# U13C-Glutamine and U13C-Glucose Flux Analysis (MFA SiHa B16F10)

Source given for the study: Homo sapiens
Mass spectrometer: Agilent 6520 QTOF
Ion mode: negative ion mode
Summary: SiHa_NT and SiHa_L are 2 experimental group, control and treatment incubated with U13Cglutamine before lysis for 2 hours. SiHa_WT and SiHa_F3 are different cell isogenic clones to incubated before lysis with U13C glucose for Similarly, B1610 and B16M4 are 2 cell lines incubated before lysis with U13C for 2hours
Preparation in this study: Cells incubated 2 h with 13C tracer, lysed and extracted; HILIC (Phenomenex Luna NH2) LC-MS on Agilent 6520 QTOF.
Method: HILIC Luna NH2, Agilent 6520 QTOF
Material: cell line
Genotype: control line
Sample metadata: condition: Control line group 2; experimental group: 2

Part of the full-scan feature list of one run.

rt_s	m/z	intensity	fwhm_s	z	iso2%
592	331.102	3.6e3	75	-	-
593	312.907	5.5e3	38	-	-
596	258.919	1.5e4	37	-	-
596	208.933	6.1e3	59	-	-
597	257.923	3.8e3	39	-	-
599	955.972	6.1e4	32	1	33
599	221.104	3.8e3	15	-	-
600	328.149	4.0e3	29	-	-
601	524.297	4.0e3	19	1	-
603	273.985	7.6e3	13	-	-
603	300.038	3.8e3	18	-	-
604	118.043	1.7e4	6	-	-
604	216.069	1.1e4	11	-	-
604	270.974	5.9e3	13	-	-
604	309.082	3.8e3	12	-	-
605	312.092	4.6e3	13	1	-
606	205.062	7.9e4	11	1	-
606	202.052	5.9e4	11	1	-
606	204.065	2.3e4	11	-	-
606	148.990	4.8e3	11	-	-
606	299.048	4.4e3	8	-	-
607	224.021	4.3e4	9	1	10
607	227.032	3.2e4	10	1	6
607	181.050	1.8e4	12	1	-
607	302.000	1.6e4	10	1	16
607	221.012	1.6e4	9	1	-
607	201.056	1.4e4	12	-	-
607	305.009	1.3e4	10	-	-
607	221.047	1.1e4	6	-	-
607	115.021	7.9e3	14	-	-
607	186.112	7.3e3	16	-	-
607	152.000	6.2e3	10	-	-
607	298.988	6.0e3	11	-	-
607	207.076	4.9e3	15	-	-
607	117.034	4.1e3	13	-	-
607	286.103	3.9e3	15	-	-
608	208.071	5.7e3	11	-	-
608	282.083	4.5e3	12	-	-
610	400.054	3.9e3	6	1	-
611	322.076	4.0e4	17	1	6
